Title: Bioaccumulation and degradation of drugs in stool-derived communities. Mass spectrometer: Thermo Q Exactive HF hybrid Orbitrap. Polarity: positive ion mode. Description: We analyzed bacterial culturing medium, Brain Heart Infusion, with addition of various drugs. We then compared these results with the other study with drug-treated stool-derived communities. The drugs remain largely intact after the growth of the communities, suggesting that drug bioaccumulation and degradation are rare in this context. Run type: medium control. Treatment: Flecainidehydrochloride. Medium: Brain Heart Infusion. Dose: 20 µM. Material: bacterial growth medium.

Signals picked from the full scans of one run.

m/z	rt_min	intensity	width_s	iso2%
319.140	0.79	4.9e5	2	-
171.113	0.79	4.4e5	2	-
246.134	0.79	4.4e5	5	-
284.197	0.79	4.3e5	2	-
185.097	0.80	3.7e6	4	-
113.964	0.80	2.0e6	22	-
168.113	0.80	1.3e6	5	-
437.117	0.80	1.3e6	4	-
317.030	0.80	1.2e6	4	-
211.126	0.80	1.2e6	7	-
280.043	0.80	1.1e6	4	-
423.103	0.80	1.0e6	4	-
336.189	0.80	9.8e5	3	-
224.012	0.80	9.2e5	11	-
234.134	0.80	6.7e5	3	-
345.143	0.80	6.6e5	3	-
302.034	0.80	5.7e5	3	-
95.061	0.80	5.7e5	9	-
143.959	0.80	4.5e5	12	-
455.285	0.80	3.4e5	4	-
473.118	0.80	3.2e5	5	-
398.120	0.81	2.2e6	2	-
104.036	0.81	2.1e6	7	-
104.038	0.81	1.5e6	3	-
425.972	0.81	6.9e5	5	-
236.053	0.81	4.8e5	3	-
305.899	0.81	4.6e5	6	-
431.116	0.81	3.9e5	3	-
98.512	0.81	3.3e6	16	-
89.507	0.81	8.2e5	4	-
536.106	0.81	5.7e5	2	-
396.214	0.81	5.4e5	5	-
301.030	0.82	2.7e6	4	-
294.054	0.82	5.4e5	6	-
180.990	0.83	1.6e6	15	-
183.989	0.83	1.4e6	14	-
417.524	0.83	1.4e6	7	-
412.786	0.83	1.4e6	7	-
465.054	0.83	1.2e6	2	-
200.996	0.83	9.5e5	14	-
340.059	0.83	9.0e5	5	-
110.522	0.83	8.0e5	3	-
129.066	0.83	7.9e5	5	-
328.177	0.83	7.5e5	2	-
327.155	0.83	6.6e5	6	-
366.200	0.83	5.8e5	5	-
141.074	0.83	5.4e5	8	-
335.032	0.83	5.3e5	6	-
307.979	0.83	4.8e5	5	-
273.181	0.83	4.7e5	3	-
249.006	0.83	4.7e5	3	-
175.119	0.83	4.1e5	8	-
226.012	0.83	3.8e5	22	-
88.112	0.83	4.4e6	4	-
197.111	0.83	2.9e6	5	-
60.045	0.83	2.8e6	28	-
299.033	0.83	2.6e6	3	-
344.218	0.83	2.4e6	8	-
159.969	0.83	2.0e6	15	-
266.165	0.83	1.9e6	6	-
245.150	0.83	1.8e6	5	-
285.017	0.83	1.7e6	4	-
116.144	0.83	1.6e6	17	-
97.969	0.83	1.4e6	14	-
277.140	0.83	1.3e6	5	-
271.165	0.83	1.3e6	7	-
326.043	0.83	1.1e6	5	-
463.057	0.83	1.1e6	2	-
113.035	0.83	1.0e6	4	-
466.140	0.83	9.3e5	5	-
285.145	0.83	5.7e5	7	-
200.085	0.83	5.7e5	3	-
153.102	0.83	5.1e5	5	-
175.983	0.83	3.7e5	2	-
172.097	0.84	1.5e6	6	-
480.155	0.84	1.1e6	3	-
192.069	0.84	1.1e6	4	-
279.133	0.84	7.1e5	8	-
267.133	0.84	4.9e5	5	-
280.038	0.85	6.7e5	4	-
187.108	0.85	6.0e5	4	-
477.244	0.85	1.3e6	3	-
266.090	0.85	9.5e5	5	-
143.082	0.85	6.7e5	5	-
255.170	0.85	6.1e5	4	-
192.077	0.85	5.7e5	5	-
252.084	0.85	4.9e5	3	-
288.192	0.85	4.3e5	4	-
115.087	0.86	1.7e6	4	-
509.181	0.86	1.1e6	4	-
398.022	0.86	1.1e6	5	-
152.071	0.86	1.0e6	6	-
305.113	0.86	5.8e5	8	-
369.086	0.86	5.0e5	6	-
239.103	0.86	5.0e5	4	-
345.222	0.86	4.9e5	8	-
579.143	0.86	3.9e5	3	-
99.056	0.87	3.2e6	5	-
323.080	0.87	2.0e6	6	-
252.150	0.87	1.5e6	6	-
74.523	0.87	1.0e6	6	-
254.150	0.87	8.5e5	5	-
283.109	0.87	7.3e5	11	-
103.131	0.87	7.1e5	18	-
74.525	0.87	6.7e5	6	-
284.101	0.87	6.5e5	6	-
337.140	0.87	6.2e5	4	-
223.181	0.87	6.0e5	8	-
241.118	0.87	3.9e5	13	-
245.095	0.87	1.1e6	2	-
455.262	0.87	8.8e5	4	-
141.102	0.87	7.9e5	5	-
113.108	0.87	7.0e5	6	-
127.050	0.87	5.5e5	5	-
139.087	0.87	5.0e5	11	-
324.094	0.87	4.4e5	2	-
136.062	0.88	4.3e6	6	-
268.166	0.88	1.3e6	6	-
328.059	0.88	1.3e6	6	-
481.139	0.88	5.4e5	4	-
171.076	0.88	4.3e5	6	-
524.180	0.89	1.0e6	4	-
209.129	0.89	6.7e5	8	-
257.165	0.89	1.3e6	8	-
233.103	0.89	8.1e5	5	-
539.240	0.89	7.0e5	3	-
491.259	0.89	6.2e5	6	-
180.102	0.89	4.0e5	4	-
375.067	0.89	3.8e5	5	-
141.066	0.89	3.4e5	10	-
243.149	0.90	3.9e6	8	-
183.095	0.90	3.2e6	5	-
170.081	0.90	2.0e6	6	-
470.261	0.90	1.8e6	4	-
177.139	0.90	9.8e5	9	-
379.106	0.90	8.6e5	5	-
342.075	0.90	8.4e5	6	-
469.277	0.90	6.3e5	4	-
589.334	0.90	4.2e5	6	-
273.160	0.90	3.6e5	4	-
485.260	0.90	3.6e5	3	-
305.161	0.90	3.5e5	4	-
306.184	0.90	3.3e5	9	-
274.119	0.91	7.3e5	6	-
277.118	0.91	5.3e5	4	-
179.045	0.91	4.1e5	4	-
196.108	0.91	3.5e5	9	-
467.287	0.91	3.4e5	7	-
61.040	0.91	4.5e6	2	-
131.082	0.91	2.1e6	5	-
118.065	0.91	1.8e6	41	-
538.196	0.91	5.8e5	4	-
487.259	0.91	4.3e5	7	-
261.127	0.92	4.2e6	10	28
204.087	0.92	3.7e6	7	-
114.055	0.92	3.7e6	6	-
338.080	0.92	3.1e6	4	-
238.134	0.92	2.1e6	6	-
249.135	0.92	1.2e6	7	-
105.070	0.92	1.0e6	6	-
238.119	0.92	9.8e5	6	-
539.180	0.92	5.8e5	4	-
216.077	0.92	5.1e5	4	-
144.138	0.92	4.2e5	10	-
389.101	0.92	3.7e5	2	-
160.965	0.92	3.6e5	3	-
214.074	0.92	3.5e5	4	-
310.147	0.92	3.4e5	3	-
362.043	0.92	3.4e5	5	-
383.102	0.92	3.3e5	5	-
209.165	0.93	1.7e6	12	-
201.991	0.93	1.1e6	4	-
215.070	0.93	8.9e5	5	-
199.087	0.93	6.1e5	9	-
144.081	0.93	5.4e5	12	-
266.052	0.93	4.7e5	5	-
193.088	0.93	4.5e5	3	-
209.118	0.93	4.4e5	4	-
155.118	0.93	3.8e5	7	-
153.064	0.93	3.8e5	4	-
178.123	0.93	3.3e5	8	-
282.120	0.93	1.8e6	6	-
210.114	0.93	1.4e6	5	-
177.102	0.93	3.3e5	11	-
294.118	0.94	3.0e6	7	-
337.096	0.94	3.9e5	9	-
516.164	0.95	5.1e5	2	-
200.092	0.95	1.1e6	10	-
168.066	0.95	5.0e5	8	-
205.090	0.95	3.6e5	6	-
116.071	0.96	3.3e6	8	-
182.081	0.96	2.6e6	7	-
192.088	0.96	8.1e5	5	-
493.148	0.96	5.2e5	3	-
249.144	0.96	4.1e5	7	-
274.012	0.96	3.9e5	2	-
61.040	0.97	3.6e6	2	-
226.069	0.97	2.2e6	6	-
315.064	0.97	1.5e6	4	-
202.108	0.97	9.7e5	4	-
